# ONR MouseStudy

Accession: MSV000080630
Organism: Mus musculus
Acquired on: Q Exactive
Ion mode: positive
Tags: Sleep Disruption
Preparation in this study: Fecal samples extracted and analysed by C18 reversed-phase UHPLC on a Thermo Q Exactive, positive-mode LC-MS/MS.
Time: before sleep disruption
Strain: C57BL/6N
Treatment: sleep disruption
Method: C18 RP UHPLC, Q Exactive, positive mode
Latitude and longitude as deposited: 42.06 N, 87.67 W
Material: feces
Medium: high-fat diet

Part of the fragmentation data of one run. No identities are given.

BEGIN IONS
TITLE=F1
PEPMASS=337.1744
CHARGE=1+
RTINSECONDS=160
124.076 11
136.076 10
150.091 2
164.071 100
165.074 10
182.081 87
183.085 8
END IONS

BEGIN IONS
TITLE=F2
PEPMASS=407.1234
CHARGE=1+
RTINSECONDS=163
86.097 12
126.022 7
146.058 17
151.075 4
184.072 3
202.084 100
203.088 14
281.163 4
325.152 57
326.156 12
END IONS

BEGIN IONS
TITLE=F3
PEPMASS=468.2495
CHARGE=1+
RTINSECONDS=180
84.081 3
86.096 4
156.077 3
180.101 2
271.143 3
285.160 12
343.165 19
344.173 100
345.176 25
468.249 32
END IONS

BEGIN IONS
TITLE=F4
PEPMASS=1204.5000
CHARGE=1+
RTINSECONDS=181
126.022 28
208.064 30
227.145 15
317.225 12
335.237 100
460.251 63
461.254 14
478.260 85
514.281 37
531.308 11
END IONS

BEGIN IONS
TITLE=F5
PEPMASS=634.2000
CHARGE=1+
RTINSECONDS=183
148.004 33
395.256 15
462.267 7
484.249 8
500.213 6
502.261 9
518.225 8
520.270 23
536.235 100
537.239 35
END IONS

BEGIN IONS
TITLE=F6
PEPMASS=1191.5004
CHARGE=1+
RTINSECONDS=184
126.022 38
208.064 14
209.133 17
227.143 16
319.241 24
337.252 50
462.267 100
463.270 23
480.278 29
498.288 13
END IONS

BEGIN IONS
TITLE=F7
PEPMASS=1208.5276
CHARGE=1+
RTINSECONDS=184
126.022 28
208.064 11
209.132 11
227.143 13
319.242 20
337.252 46
462.267 100
463.270 23
480.278 27
498.288 19
END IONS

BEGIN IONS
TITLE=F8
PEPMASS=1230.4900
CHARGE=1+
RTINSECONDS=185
126.022 26
148.004 100
337.253 32
395.257 56
462.266 49
484.249 39
500.215 65
502.261 43
520.272 95
538.280 35
END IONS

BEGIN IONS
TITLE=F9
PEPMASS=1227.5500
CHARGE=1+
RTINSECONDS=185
126.022 33
227.144 14
319.243 21
337.252 49
338.256 17
462.267 100
463.269 46
464.270 16
480.278 22
498.289 16
END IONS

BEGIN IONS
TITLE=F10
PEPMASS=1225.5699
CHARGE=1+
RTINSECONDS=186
126.022 20
208.063 7
227.143 12
319.242 20
337.251 33
338.255 8
462.267 100
463.269 21
480.277 23
498.289 17
END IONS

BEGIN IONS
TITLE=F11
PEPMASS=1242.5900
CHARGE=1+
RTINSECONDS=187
126.022 23
209.132 4
319.242 16
337.252 39
338.255 6
462.268 100
463.270 18
480.279 38
498.289 20
533.327 4
END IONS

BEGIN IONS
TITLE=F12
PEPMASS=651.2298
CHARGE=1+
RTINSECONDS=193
86.096 5
180.102 11
303.168 5
500.211 3
518.229 10
519.231 2
536.235 100
537.239 31
554.248 12
555.245 2
END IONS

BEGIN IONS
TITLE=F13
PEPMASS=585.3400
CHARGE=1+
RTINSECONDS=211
93.070 8
95.085 13
107.086 12
109.101 9
133.101 12
137.059 13
143.106 13
147.044 9
189.128 8
585.336 100
END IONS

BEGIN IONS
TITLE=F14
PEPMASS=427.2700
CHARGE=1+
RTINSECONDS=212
95.085 4
123.117 5
126.022 7
165.091 100
255.097 4
276.126 9
427.267 70
END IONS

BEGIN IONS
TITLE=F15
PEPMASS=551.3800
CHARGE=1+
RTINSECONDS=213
86.096 100
95.086 71
107.085 90
125.096 77
133.102 59
135.117 65
148.004 87
365.266 82
399.325 74
429.794 69
END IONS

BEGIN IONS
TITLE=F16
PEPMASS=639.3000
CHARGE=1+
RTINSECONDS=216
124.076 5
126.022 6
180.102 18
273.158 5
301.154 100
302.158 21
329.148 12
429.166 45
430.168 6
431.181 15
END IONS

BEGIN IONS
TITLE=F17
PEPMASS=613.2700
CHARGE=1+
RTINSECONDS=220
126.022 9
180.102 100
181.105 31
303.170 5
304.173 7
319.241 5
337.252 10
462.267 22
463.270 7
480.277 8
END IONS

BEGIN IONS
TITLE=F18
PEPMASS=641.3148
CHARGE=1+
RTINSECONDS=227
124.076 16
162.091 11
180.102 100
206.081 16
301.155 34
303.170 37
308.113 41
398.208 22
429.166 40
431.180 16
END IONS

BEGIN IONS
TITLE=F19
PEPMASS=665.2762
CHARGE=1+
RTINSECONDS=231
86.096 4
104.101 5
133.935 4
140.068 29
194.047 6
329.126 100
330.129 11
359.136 91
360.143 5
457.191 6
END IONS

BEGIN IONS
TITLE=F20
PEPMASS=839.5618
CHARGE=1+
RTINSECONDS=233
109.028 5
127.039 14
145.029 10
169.049 10
177.055 82
178.058 12
303.085 3
345.099 4
431.277 100
432.280 22
END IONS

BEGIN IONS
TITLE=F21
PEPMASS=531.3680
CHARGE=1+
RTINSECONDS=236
81.070 2
95.086 2
109.101 4
121.102 3
126.022 4
136.076 4
147.082 2
363.252 3
463.240 4
531.367 100
END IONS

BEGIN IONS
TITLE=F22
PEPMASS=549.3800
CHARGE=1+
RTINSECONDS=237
81.070 4
109.101 3
119.086 3
189.164 3
199.147 4
415.320 4
417.336 5
445.203 4
511.951 3
549.380 100
END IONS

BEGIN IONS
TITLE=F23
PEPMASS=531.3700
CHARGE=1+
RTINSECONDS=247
95.086 3
106.065 4
111.841 4
148.004 5
298.316 3
354.723 3
463.239 7
465.172 4
509.240 4
531.369 100
END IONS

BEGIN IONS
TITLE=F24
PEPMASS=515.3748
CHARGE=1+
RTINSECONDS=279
75.065 5
91.928 6
98.084 5
123.118 7
126.022 23
148.004 8
205.212 6
221.847 6
365.958 6
515.374 100
END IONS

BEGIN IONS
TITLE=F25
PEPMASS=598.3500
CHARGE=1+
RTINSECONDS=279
59.050 19
126.022 22
162.055 100
190.049 39
208.061 81
209.065 6
339.265 7
346.117 5
464.281 35
467.214 5
END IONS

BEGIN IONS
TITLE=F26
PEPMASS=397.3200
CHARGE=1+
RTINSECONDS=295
80.948 4
81.070 5
83.086 3
95.085 4
97.101 3
107.086 3
123.117 3
379.314 100
380.319 29
397.325 36
END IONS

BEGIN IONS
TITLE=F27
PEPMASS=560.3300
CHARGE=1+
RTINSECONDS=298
126.021 2
142.939 20
151.011 37
168.038 100
169.043 4
415.280 11
416.284 4
END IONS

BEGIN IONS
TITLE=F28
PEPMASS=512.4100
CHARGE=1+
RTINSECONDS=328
57.070 16
71.086 15
85.101 12
89.060 100
133.086 63
177.112 14
189.164 6
191.179 9
203.179 18
327.201 21
END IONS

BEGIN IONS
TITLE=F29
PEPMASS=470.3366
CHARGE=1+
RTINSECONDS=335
89.060 2
95.085 2
109.101 2
147.116 1
197.081 3
213.088 3
321.276 46
322.280 10
470.337 100
END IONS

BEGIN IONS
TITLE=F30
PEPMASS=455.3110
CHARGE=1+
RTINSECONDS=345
81.070 3
95.086 4
107.085 3
147.116 2
173.021 100
174.024 7
455.313 35
END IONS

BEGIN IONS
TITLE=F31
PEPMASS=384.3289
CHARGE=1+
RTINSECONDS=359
74.042 1
80.966 1
92.053 13
114.956 1
115.964 2
117.980 1
161.969 2
384.329 100
END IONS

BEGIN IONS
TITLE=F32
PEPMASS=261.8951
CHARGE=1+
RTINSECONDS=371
152.984 20
170.995 31
172.990 9
176.000 43
177.996 30
194.011 100
196.007 52
201.077 6
238.001 33
239.996 19
END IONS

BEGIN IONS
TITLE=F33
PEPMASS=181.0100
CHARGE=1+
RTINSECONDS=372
57.935 3
98.961 8
116.972 100
117.981 6
125.972 6
139.098 4
139.988 86
140.082 4
140.996 17
164.082 12
END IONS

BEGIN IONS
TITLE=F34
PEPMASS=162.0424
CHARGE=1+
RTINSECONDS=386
110.005 100
114.980 49
119.010 40
121.016 83
122.071 8
122.084 9
132.991 73
139.027 92
157.986 32
162.043 94
END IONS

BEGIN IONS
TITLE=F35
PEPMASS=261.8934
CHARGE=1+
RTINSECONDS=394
152.985 15
154.980 11
170.995 21
172.991 14
176.001 44
177.995 29
194.011 100
196.006 64
238.001 26
239.996 17
END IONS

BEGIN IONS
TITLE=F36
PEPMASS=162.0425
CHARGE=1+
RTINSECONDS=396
110.005 100
114.957 14
114.980 56
119.010 67
120.056 14
121.016 92
132.991 90
139.026 76
157.986 36
162.043 90
END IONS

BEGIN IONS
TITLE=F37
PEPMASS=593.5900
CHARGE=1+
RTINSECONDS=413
127.156 7
220.844 6
249.798 7
253.233 6
309.324 48
310.309 100
311.314 23
327.337 26
477.974 6
539.455 6
END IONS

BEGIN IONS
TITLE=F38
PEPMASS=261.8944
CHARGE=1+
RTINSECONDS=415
152.984 15
154.980 12
170.995 30
176.000 55
177.996 32
194.011 100
195.014 14
196.006 71
238.000 32
239.996 25
END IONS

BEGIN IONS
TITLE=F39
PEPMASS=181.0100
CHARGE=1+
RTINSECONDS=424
57.935 4
98.961 8
116.972 100
117.981 5
125.972 5
139.988 81
140.082 5
140.996 14
141.066 4
164.082 8
END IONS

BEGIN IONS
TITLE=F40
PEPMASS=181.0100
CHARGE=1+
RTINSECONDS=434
57.935 4
98.961 9
116.972 100
117.981 5
125.972 5
139.988 77
140.082 6
140.996 15
141.066 5
164.082 6
END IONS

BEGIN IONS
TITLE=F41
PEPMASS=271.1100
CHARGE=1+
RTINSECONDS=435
61.966 3
87.018 4
103.055 4
113.849 4
148.087 5
149.071 7
162.997 4
230.141 100
231.124 43
END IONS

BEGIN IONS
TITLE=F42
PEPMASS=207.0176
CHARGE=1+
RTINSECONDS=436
83.061 15
115.964 41
124.087 25
133.975 12
148.087 17
149.071 10
165.114 100
166.098 26
166.119 6
190.098 6
END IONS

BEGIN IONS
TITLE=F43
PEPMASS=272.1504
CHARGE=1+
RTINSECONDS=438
64.978 4
124.087 5
148.087 4
190.097 3
209.761 2
230.140 49
231.123 38
231.143 7
232.069 41
272.150 100
END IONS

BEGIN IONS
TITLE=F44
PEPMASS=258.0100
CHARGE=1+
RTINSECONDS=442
87.977 100
90.977 10
104.008 78
105.004 11
107.060 4
147.014 21
148.010 3
155.965 3
180.178 2
190.019 24
END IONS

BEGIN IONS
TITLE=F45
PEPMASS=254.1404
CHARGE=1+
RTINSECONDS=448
64.978 3
82.065 2
170.030 3
172.087 9
184.889 10
194.054 6
195.013 11
212.041 2
213.113 6
254.140 100
END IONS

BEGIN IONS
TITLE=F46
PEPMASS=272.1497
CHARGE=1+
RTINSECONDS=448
64.978 3
124.087 3
135.003 3
148.087 3
149.071 3
230.140 55
231.124 24
231.143 6
232.070 26
272.150 100
END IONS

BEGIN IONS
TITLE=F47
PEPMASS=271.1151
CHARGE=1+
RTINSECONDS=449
64.978 3
124.087 3
135.003 11
148.087 8
149.071 8
162.998 7
184.889 3
230.140 89
231.124 37
271.115 100
END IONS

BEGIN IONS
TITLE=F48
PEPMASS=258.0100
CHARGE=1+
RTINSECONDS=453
80.948 4
87.977 100
90.977 8
104.008 74
105.004 10
147.014 12
148.009 6
155.964 5
190.020 20
END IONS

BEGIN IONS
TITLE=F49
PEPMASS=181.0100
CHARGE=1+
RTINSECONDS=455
98.961 9
116.972 100
125.972 6
138.102 14
139.098 7
139.988 85
140.082 12
140.996 18
141.066 6
164.082 7
END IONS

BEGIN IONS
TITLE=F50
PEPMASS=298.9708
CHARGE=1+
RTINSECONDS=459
87.977 15
89.060 10
90.977 40
104.008 11
133.086 4
162.998 100
184.889 20
185.889 4
190.020 4
230.985 5
END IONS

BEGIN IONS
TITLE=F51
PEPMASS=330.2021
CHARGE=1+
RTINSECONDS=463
83.060 10
124.087 73
148.087 12
165.113 61
166.098 21
207.124 100
208.127 11
226.878 8
266.873 16
284.883 8
END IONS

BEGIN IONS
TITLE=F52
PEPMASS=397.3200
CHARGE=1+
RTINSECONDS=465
80.948 10
84.960 3
115.964 3
220.906 3
232.929 3
248.900 4
337.175 4
379.314 100
380.316 39
397.325 46
END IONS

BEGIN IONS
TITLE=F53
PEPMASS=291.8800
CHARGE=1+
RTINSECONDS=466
59.931 31
84.960 100
184.884 30
201.887 30
226.923 48
228.875 83
246.854 35
246.884 91
268.870 73
286.881 57
END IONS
